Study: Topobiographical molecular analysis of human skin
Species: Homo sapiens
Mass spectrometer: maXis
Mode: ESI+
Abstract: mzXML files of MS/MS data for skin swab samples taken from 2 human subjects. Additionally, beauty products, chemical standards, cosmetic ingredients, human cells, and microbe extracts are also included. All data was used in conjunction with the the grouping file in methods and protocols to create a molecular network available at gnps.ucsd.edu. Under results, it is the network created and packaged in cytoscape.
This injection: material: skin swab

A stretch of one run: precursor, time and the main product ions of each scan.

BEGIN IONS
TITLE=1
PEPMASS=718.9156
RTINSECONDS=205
133.086 19
177.111 7
181.048 6
261.128 7
305.154 6
349.185 7
393.211 6
437.235 15
481.258 6
482.261 6
525.290 6
707.918 11
708.423 13
710.397 9
710.893 11
716.433 57
716.936 31
718.911 100
END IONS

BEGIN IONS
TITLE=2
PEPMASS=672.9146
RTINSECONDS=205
131.071 8
133.086 31
177.109 12
261.130 10
305.158 11
393.215 19
404.226 9
437.238 12
479.237 9
481.261 25
525.285 18
569.306 10
663.892 35
664.401 16
666.375 35
666.879 18
667.372 11
672.912 100
END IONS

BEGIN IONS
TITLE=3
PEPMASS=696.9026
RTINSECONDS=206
133.086 16
177.112 5
217.104 4
261.131 9
305.156 6
349.184 6
437.238 7
481.262 5
525.286 6
685.907 23
686.413 18
686.918 5
688.387 14
688.889 16
689.391 5
694.423 75
694.924 51
696.899 100
END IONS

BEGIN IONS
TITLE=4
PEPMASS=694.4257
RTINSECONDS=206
133.086 17
177.112 8
217.103 6
305.158 7
349.182 5
393.209 9
419.222 5
437.237 9
481.262 13
525.283 6
569.310 4
685.909 20
686.411 14
686.917 6
688.388 14
688.886 9
689.398 6
694.423 100
END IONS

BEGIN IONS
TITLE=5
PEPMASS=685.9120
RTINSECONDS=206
89.058 3
113.059 4
133.086 15
177.111 5
195.122 4
199.103 4
201.108 4
343.153 4
375.200 4
393.206 5
437.239 3
525.285 4
666.359 3
677.390 12
677.900 12
678.399 3
682.385 4
685.909 100
END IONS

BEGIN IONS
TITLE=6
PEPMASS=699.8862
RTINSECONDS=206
133.086 7
217.102 3
261.131 4
305.155 4
349.181 4
393.209 3
437.234 7
481.259 7
525.289 7
526.289 4
688.382 11
688.889 10
689.397 3
696.369 15
696.899 76
697.401 71
697.902 28
699.881 100
END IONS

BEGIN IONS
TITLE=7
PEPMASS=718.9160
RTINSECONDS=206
111.045 11
131.069 12
133.085 40
181.051 23
239.145 12
243.123 11
305.153 12
343.102 20
349.180 13
437.240 11
481.257 15
525.286 12
707.922 20
710.404 12
711.398 17
716.435 82
716.936 56
718.912 100
END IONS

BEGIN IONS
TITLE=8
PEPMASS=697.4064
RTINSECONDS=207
133.085 26
155.070 8
177.114 13
261.130 7
305.157 7
393.208 9
437.236 7
481.258 9
525.286 10
685.908 16
686.410 13
686.915 8
688.388 9
688.893 8
694.421 55
694.924 53
695.423 26
697.401 100
END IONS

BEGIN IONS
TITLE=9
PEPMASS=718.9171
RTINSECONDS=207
133.086 17
177.111 6
261.129 6
287.147 5
305.154 7
349.183 8
393.208 6
437.237 6
481.262 5
707.918 6
708.427 10
708.923 5
710.400 7
710.900 6
711.402 6
716.435 47
716.937 29
718.913 100
END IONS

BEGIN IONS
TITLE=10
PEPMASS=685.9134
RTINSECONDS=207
111.046 5
133.085 14
177.112 7
239.150 5
243.123 4
261.133 7
287.149 6
337.101 4
481.265 4
525.284 6
677.400 7
677.891 6
678.407 5
682.397 4
683.234 4
684.233 4
684.364 4
685.909 100
END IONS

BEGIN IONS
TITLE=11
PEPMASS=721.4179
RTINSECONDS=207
133.085 16
177.109 3
217.107 3
305.157 7
349.182 4
393.210 8
437.233 4
481.259 7
710.401 14
710.902 9
711.399 4
718.386 16
718.912 100
719.412 61
719.917 44
END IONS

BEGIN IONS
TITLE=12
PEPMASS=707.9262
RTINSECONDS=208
133.085 19
137.060 4
177.110 9
199.094 5
243.119 6
331.177 7
349.189 7
365.131 12
419.231 4
437.234 7
481.264 7
525.290 5
569.304 7
611.365 4
699.410 7
705.912 5
706.246 6
707.922 100
END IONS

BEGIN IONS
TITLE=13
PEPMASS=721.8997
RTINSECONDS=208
133.086 8
177.112 4
261.129 3
305.153 6
349.182 8
393.209 7
437.232 8
481.261 8
525.284 7
569.313 8
710.397 4
710.902 8
718.387 10
718.911 100
719.412 71
719.915 32
721.894 96
END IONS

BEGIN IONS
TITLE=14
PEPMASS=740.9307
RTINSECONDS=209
133.087 17
177.111 9
283.174 5
305.153 6
349.182 8
393.208 6
437.234 6
481.258 6
569.314 5
729.929 16
730.439 8
730.932 5
732.412 12
732.912 6
738.448 52
738.947 39
739.219 6
740.926 100
END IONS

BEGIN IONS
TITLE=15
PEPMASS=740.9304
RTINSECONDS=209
133.086 10
177.110 3
261.131 3
305.157 3
349.184 4
393.210 3
437.234 4
481.262 3
525.287 6
729.932 8
730.438 6
730.934 3
732.408 5
732.911 7
738.447 51
738.951 59
739.220 4
740.924 100
END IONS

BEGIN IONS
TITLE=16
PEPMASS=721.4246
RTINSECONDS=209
129.101 9
133.084 31
177.111 22
287.141 8
327.203 7
349.184 8
437.235 14
481.264 8
525.286 9
526.300 8
569.310 10
613.344 8
710.396 15
710.901 8
718.382 15
718.910 80
719.414 100
719.914 37
END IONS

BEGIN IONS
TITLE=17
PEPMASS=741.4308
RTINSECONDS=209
133.087 13
177.112 8
243.120 6
287.148 6
305.158 7
349.185 6
393.208 6
481.259 12
482.264 5
525.288 8
729.932 15
730.435 12
730.933 8
732.412 8
738.449 55
738.952 55
739.450 24
741.425 100
END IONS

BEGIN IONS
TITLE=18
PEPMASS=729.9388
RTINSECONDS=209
113.058 4
133.084 19
134.089 4
151.099 5
155.068 4
173.075 5
175.097 5
177.111 7
243.122 5
261.137 7
305.159 8
437.233 5
525.288 5
657.377 4
721.421 5
721.919 9
726.900 12
729.935 100
END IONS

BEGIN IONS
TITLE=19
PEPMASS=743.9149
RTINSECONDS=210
133.085 8
305.158 4
349.182 5
393.207 7
437.233 6
481.263 7
482.263 4
525.287 5
526.293 4
569.315 5
732.416 8
732.909 6
733.413 5
740.393 9
740.924 72
741.427 58
741.929 27
743.907 100
END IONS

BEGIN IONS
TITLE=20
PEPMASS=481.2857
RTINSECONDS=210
133.086 41
177.112 42
195.123 17
239.147 18
243.120 13
265.164 19
269.822 13
276.158 13
283.174 25
327.197 28
337.199 13
357.876 20
371.227 19
372.886 13
404.226 13
415.253 15
459.277 15
481.283 100
END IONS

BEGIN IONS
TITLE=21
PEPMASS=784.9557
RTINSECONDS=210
131.065 12
133.086 32
177.110 10
227.121 13
287.144 17
349.179 17
371.227 10
375.198 18
437.236 15
481.263 27
525.287 16
569.318 18
613.336 10
774.457 11
776.442 11
782.473 97
782.973 64
784.952 100
END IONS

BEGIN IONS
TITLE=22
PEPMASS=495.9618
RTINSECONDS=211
99.046 8
133.085 71
155.099 8
177.111 43
195.124 10
221.138 13
239.147 18
265.164 9
283.177 23
327.202 16
371.228 17
375.203 9
415.254 9
459.281 17
473.945 9
481.268 8
486.947 11
495.958 100
END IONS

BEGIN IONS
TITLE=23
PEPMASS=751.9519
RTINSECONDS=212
89.060 5
133.084 30
177.110 13
199.094 13
221.136 6
239.150 7
261.135 6
283.170 7
324.687 6
349.181 8
393.206 6
409.182 6
525.286 5
569.305 8
743.427 11
749.412 7
749.929 6
751.949 100
END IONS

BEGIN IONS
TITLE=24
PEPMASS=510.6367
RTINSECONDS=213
133.085 100
134.089 31
177.112 60
195.120 27
221.137 32
239.148 44
265.166 31
320.179 31
327.198 38
371.225 56
375.198 39
415.255 33
459.275 52
495.959 32
501.967 31
503.303 45
508.610 33
508.954 26
END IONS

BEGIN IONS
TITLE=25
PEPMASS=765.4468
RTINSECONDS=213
133.087 17
265.162 5
305.159 5
349.173 5
366.144 5
393.211 5
394.232 5
419.226 7
463.259 5
481.248 5
743.942 5
754.929 5
762.412 6
762.937 34
763.131 5
763.439 34
763.937 33
765.438 100
END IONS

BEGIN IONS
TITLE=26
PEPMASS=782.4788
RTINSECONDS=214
133.086 34
151.096 8
177.110 10
261.129 8
349.182 10
365.136 48
366.138 18
371.224 9
393.218 8
437.238 15
481.261 18
482.262 8
525.285 11
526.297 11
657.377 8
773.958 16
776.952 10
782.474 100
END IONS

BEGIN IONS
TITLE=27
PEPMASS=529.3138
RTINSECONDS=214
133.086 30
177.111 18
283.169 14
331.184 14
393.210 26
481.265 17
516.305 17
517.965 30
518.293 17
518.626 14
522.321 24
523.636 100
523.968 38
524.304 40
525.290 61
525.629 35
526.330 14
529.315 18
END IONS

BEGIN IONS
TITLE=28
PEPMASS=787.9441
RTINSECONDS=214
111.045 14
133.085 13
177.111 13
305.155 14
366.139 10
367.203 10
393.208 11
481.265 16
525.286 13
569.314 11
613.344 17
776.941 10
777.461 9
784.422 14
784.950 75
785.456 82
785.958 33
787.946 100
END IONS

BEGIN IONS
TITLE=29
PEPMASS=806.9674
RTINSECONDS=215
133.085 24
144.080 6
177.111 9
221.131 6
261.130 6
305.153 12
437.234 9
463.251 6
481.260 9
507.270 6
525.287 9
569.308 9
613.348 9
796.473 11
798.954 7
804.484 58
804.989 52
806.963 100
END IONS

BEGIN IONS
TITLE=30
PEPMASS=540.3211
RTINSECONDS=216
133.086 49
155.070 11
177.112 14
239.149 22
265.164 14
327.200 19
371.225 17
415.249 13
459.282 13
525.310 12
531.317 13
532.979 11
536.660 27
536.994 14
537.969 18
538.309 33
538.643 16
540.319 100
END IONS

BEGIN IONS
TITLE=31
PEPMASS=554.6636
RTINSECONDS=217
133.086 50
177.112 33
195.123 19
239.145 19
283.172 25
309.181 16
375.199 18
459.274 21
481.257 20
525.281 25
545.657 23
545.990 18
546.335 18
547.648 21
551.675 18
552.632 23
552.987 46
554.662 100
END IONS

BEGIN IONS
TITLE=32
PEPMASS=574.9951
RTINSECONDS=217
133.086 27
437.236 37
481.256 25
525.292 24
561.982 34
562.317 33
566.338 19
566.683 23
567.307 19
567.662 57
567.992 62
568.332 18
568.661 20
569.315 100
569.648 23
572.016 22
572.980 21
573.337 64
END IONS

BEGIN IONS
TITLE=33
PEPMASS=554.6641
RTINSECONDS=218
133.085 55
177.112 60
185.081 21
239.145 19
327.202 24
357.873 23
371.228 20
415.248 39
426.243 19
459.279 33
503.302 24
525.283 21
547.329 19
551.334 24
552.335 29
552.625 19
552.983 42
554.662 100
END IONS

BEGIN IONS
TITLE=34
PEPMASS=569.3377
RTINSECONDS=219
111.044 8
133.085 35
177.112 8
221.140 11
265.164 8
327.202 12
343.197 8
387.227 8
415.253 7
459.282 15
481.255 8
540.325 8
547.338 8
562.322 11
566.008 8
566.347 10
567.661 25
569.332 100
END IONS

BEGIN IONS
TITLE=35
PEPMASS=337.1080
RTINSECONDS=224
93.068 4
125.099 5
141.111 4
151.100 7
161.053 4
191.033 6
193.124 5
234.954 5
246.062 7
272.113 5
275.129 4
286.038 5
299.138 5
303.109 5
335.185 18
337.103 100
END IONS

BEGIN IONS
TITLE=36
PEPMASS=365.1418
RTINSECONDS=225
119.086 43
125.099 56
127.110 48
141.090 50
163.073 43
185.931 48
197.109 46
207.146 43
209.082 46
209.105 50
273.052 41
297.109 41
305.168 50
310.127 43
312.094 46
320.019 61
325.087 50
363.207 100
END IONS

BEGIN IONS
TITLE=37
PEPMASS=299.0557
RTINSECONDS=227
115.059 7
119.106 6
121.067 6
130.091 7
158.971 11
160.975 10
169.084 7
172.992 6
184.989 9
200.987 11
201.985 8
202.979 9
204.036 7
245.196 7
257.006 8
275.244 8
297.055 100
299.053 89
END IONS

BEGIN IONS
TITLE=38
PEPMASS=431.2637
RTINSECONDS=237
121.098 9
123.083 11
147.113 8
167.053 9
186.925 8
227.125 100
228.128 14
233.159 10
241.076 8
262.141 8
271.064 8
279.220 11
293.209 9
298.203 9
300.153 10
311.224 8
321.970 10
393.273 8
END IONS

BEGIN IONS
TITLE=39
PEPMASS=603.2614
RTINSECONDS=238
106.078 7
125.058 7
128.067 6
141.073 7
191.110 7
261.106 50
262.120 9
342.703 6
351.068 6
365.136 100
366.140 23
367.134 8
373.195 6
378.719 7
523.588 7
543.570 6
547.322 8
590.124 6
END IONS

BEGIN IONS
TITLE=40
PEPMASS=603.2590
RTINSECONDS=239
133.085 10
210.141 6
224.128 6
227.122 11
232.140 7
239.132 6
261.110 22
262.112 8
307.848 6
323.184 8
365.134 100
366.136 28
367.137 21
417.155 6
447.161 6
551.161 8
590.066 7
596.327 6
END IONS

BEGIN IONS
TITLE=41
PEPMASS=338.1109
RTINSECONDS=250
106.062 20
143.085 21
152.113 23
170.151 18
179.064 18
204.109 23
217.168 22
233.122 19
245.065 25
255.224 24
257.051 18
297.050 20
311.055 19
338.109 100
END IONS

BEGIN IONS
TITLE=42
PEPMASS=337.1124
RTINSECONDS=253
165.019 81
167.130 65
169.053 68
178.057 61
185.113 61
237.073 71
277.134 61
297.057 71
323.216 74
335.178 100
335.221 52
END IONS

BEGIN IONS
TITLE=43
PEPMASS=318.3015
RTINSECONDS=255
132.101 5
142.050 6
144.958 6
149.061 5
150.059 4
225.852 6
245.102 5
288.177 6
300.046 5
301.201 4
316.249 6
318.300 100
END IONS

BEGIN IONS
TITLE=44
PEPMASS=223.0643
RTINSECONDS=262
137.020 35
165.095 31
171.015 29
183.079 31
189.130 35
191.000 48
193.984 29
203.109 40
203.939 29
205.113 31
207.033 100
209.015 58
210.013 42
210.106 37
211.015 35
215.028 31
219.085 38
223.065 78
END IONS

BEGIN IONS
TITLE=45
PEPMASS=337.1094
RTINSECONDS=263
123.118 81
137.141 74
184.103 78
231.093 70
245.063 67
257.239 96
259.152 70
271.130 70
273.104 74
274.071 81
283.227 81
319.233 100
END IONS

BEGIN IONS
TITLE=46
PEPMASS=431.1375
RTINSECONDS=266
116.085 10
125.885 9
135.079 10
141.111 9
195.068 9
243.130 13
248.115 10
272.062 10
287.051 11
298.230 14
313.071 10
327.049 9
329.077 15
339.049 13
341.059 10
401.084 14
429.246 14
431.134 100
END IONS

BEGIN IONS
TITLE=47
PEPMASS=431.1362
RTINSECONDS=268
121.037 6
139.055 6
208.065 6
221.076 6
287.049 13
288.057 7
290.148 7
339.046 11
340.053 6
343.039 12
357.065 10
367.155 7
387.204 7
395.283 7
401.085 16
401.134 6
429.238 15
431.133 100
END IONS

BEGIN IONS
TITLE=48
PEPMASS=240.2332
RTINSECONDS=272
105.035 15
113.059 6
130.005 6
137.129 5
139.108 6
163.075 34
165.083 6
175.148 5
176.974 6
179.077 7
189.095 6
193.074 6
198.099 8
207.099 7
223.158 9
225.064 6
228.135 7
240.231 100
END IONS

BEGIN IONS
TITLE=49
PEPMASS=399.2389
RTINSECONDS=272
98.114 54
211.145 54
220.096 66
227.127 100
228.093 59
231.069 66
266.057 54
267.063 66
269.083 78
284.069 93
317.095 56
330.074 88
337.201 63
357.059 56
357.189 56
371.083 61
373.087 85
399.235 71
END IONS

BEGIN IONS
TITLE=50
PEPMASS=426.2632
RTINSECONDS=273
107.043 27
119.082 26
127.925 22
139.136 26
153.044 25
199.127 22
208.149 23
240.223 24
241.159 22
250.973 26
335.222 24
366.299 23
369.226 25
389.230 27
410.098 100
410.357 23
411.257 32
423.284 30
END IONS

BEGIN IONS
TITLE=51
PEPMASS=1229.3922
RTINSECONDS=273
131.082 8
240.230 11
331.219 7
362.269 7
365.274 20
366.273 8
383.229 7
410.096 25
411.097 8
424.103 12
424.239 7
425.120 100
425.187 8
426.126 12
427.135 12
827.261 50
828.258 26
829.251 11
END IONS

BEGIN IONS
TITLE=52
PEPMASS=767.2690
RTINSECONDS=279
143.069 8
189.103 8
335.051 10
336.058 9
365.101 49
365.130 53
366.103 16
366.139 16
367.149 9
395.074 41
396.068 10
397.071 13
410.099 15
425.121 100
426.123 26
427.130 12
439.759 9
541.639 8
END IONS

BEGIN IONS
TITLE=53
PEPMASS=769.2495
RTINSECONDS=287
109.068 5
227.145 6
231.135 5
333.172 8
333.206 5
335.219 32
336.218 9
337.103 100
338.106 28
338.202 5
339.107 6
425.083 7
426.084 6
455.132 43
456.131 17
457.135 6
487.795 5
731.206 5
END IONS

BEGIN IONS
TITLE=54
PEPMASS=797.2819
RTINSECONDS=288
91.056 5
103.051 5
321.703 5
365.135 100
365.200 7
366.140 23
367.145 6
403.106 7
411.074 5
425.079 19
439.271 7
440.103 6
453.121 5
455.131 30
456.132 16
493.304 5
635.620 5
795.259 6
END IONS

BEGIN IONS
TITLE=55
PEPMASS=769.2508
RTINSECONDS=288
135.121 4
335.217 59
336.224 11
337.104 100
337.222 7
338.107 25
339.109 6
345.710 5
397.085 8
421.251 4
425.084 14
455.130 59
456.129 11
458.279 5
537.953 4
548.351 4
587.761 5
767.368 5
END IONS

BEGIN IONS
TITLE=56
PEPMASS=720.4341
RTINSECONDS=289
221.100 7
288.290 84
289.292 42
290.303 11
345.059 7
373.098 9
379.223 7
385.087 7
386.098 9
388.088 7
403.101 56
404.106 24
418.128 7
419.116 7
433.148 100
434.148 24
435.146 10
455.135 7
END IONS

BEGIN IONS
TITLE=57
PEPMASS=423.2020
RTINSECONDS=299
92.060 8
95.089 8
99.078 8
122.071 8
125.096 7
225.149 6
250.080 8
295.196 7
296.903 7
339.209 7
363.177 7
387.264 7
401.182 8
407.307 5
415.188 8
420.292 7
421.267 13
423.199 100
END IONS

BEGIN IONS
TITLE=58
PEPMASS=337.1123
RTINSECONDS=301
151.063 30
189.160 33
218.004 34
245.068 30
251.052 31
263.204 34
277.154 37
303.063 33
335.184 63
335.211 100
END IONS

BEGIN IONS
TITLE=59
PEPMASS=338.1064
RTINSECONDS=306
211.125 16
223.117 19
227.927 16
243.136 22
279.073 16
289.133 17
305.168 16
313.196 14
335.218 16
336.252 16
338.106 100
END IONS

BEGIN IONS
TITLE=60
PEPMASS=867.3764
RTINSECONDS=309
268.259 5
438.198 4
451.280 4
453.166 100
454.170 32
455.165 16
456.164 3
END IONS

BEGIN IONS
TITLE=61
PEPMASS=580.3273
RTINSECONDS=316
140.920 6
143.104 6
175.114 6
197.204 5
226.220 6
244.067 5
248.093 5
267.157 6
314.663 7
335.218 11
337.104 100
337.210 5
338.103 14
347.220 7
394.188 6
404.154 6
405.214 5
433.291 6
END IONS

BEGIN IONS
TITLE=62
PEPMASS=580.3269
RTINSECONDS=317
142.081 6
145.021 6
200.169 5
225.013 7
276.926 6
279.187 6
305.151 5
335.222 13
335.280 5
336.216 7
337.104 100
338.107 20
357.245 6
399.130 6
418.200 6
456.225 7
521.635 6
550.336 5
END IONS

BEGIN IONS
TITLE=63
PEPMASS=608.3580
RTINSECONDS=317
105.069 8
226.947 7
251.244 8
256.073 7
275.149 7
301.170 7
320.898 7
363.217 10
364.023 7
365.136 100
366.143 29
384.179 9
409.234 6
410.228 7
427.361 7
531.847 7
553.329 6
589.236 6
END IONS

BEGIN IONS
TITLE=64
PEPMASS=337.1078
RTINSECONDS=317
172.932 5
214.035 5
269.169 4
289.249 4
313.054 4
332.229 4
335.216 23
337.104 100
END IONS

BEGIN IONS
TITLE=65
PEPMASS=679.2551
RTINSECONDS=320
126.066 4
199.127 4
200.127 5
263.165 4
337.104 58
338.107 13
342.096 5
363.180 5
365.135 100
365.230 4
366.136 26
366.196 5
449.232 4
465.062 5
497.544 5
505.715 4
664.226 4
677.442 6
END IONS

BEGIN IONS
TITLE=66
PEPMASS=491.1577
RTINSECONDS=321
105.034 14
149.059 19
215.024 3
249.042 4
267.055 4
334.096 100
335.096 19
336.091 3
371.081 7
475.103 15
476.110 6
END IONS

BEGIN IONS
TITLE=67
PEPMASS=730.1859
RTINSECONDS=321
105.034 18
149.058 48
159.127 7
160.988 8
179.002 26
197.011 15
215.020 10
224.114 9
227.022 7
283.040 6
284.071 7
302.023 6
416.065 77
417.067 9
420.047 6
434.076 100
435.080 12
730.188 7
END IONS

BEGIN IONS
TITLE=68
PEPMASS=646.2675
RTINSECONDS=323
105.034 5
149.060 34
150.063 4
315.122 14
316.123 3
332.149 4
337.104 100
END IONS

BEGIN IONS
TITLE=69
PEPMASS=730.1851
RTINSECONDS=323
105.033 13
109.103 8
149.058 33
150.067 9
160.991 19
175.122 8
178.999 25
190.124 10
215.019 13
291.210 8
294.023 10
312.030 12
346.209 8
416.062 49
417.071 15
434.076 100
435.075 27
730.191 10
END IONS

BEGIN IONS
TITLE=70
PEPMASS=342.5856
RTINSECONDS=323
105.033 82
149.060 46
150.064 12
150.984 10
163.075 100
164.074 25
195.010 20
208.996 9
209.062 10
226.984 18
240.000 10
265.013 15
267.016 16
280.260 12
283.019 10
285.027 11
324.258 10
340.253 10
END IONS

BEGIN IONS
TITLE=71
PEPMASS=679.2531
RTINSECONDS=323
90.047 6
175.143 6
195.041 5
239.061 5
269.055 5
283.087 6
337.104 42
338.110 17
363.130 6
365.135 100
365.243 6
365.325 8
366.138 21
367.207 9
367.247 5
368.249 5
450.088 5
521.258 5
END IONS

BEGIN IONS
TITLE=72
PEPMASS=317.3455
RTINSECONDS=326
105.034 29
106.035 10
141.104 6
148.123 5
149.059 100
150.062 15
151.063 7
151.117 5
155.142 5
175.153 5
199.166 6
212.079 5
226.211 5
229.045 5
253.256 5
256.961 6
263.240 9
298.165 5
END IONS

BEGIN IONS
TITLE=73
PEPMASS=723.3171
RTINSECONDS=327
127.074 4
236.137 4
243.158 4
286.149 4
302.168 5
308.211 5
311.131 4
337.104 100
338.106 12
339.114 4
409.194 12
410.195 4
506.323 4
569.349 4
645.312 9
677.206 4
721.369 4
721.477 4
END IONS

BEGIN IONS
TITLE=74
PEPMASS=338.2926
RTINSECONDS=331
133.082 26
136.077 33
151.092 33
195.123 100
221.111 29
230.097 28
265.130 29
273.183 30
305.109 20
321.258 45
322.241 28
336.197 25
END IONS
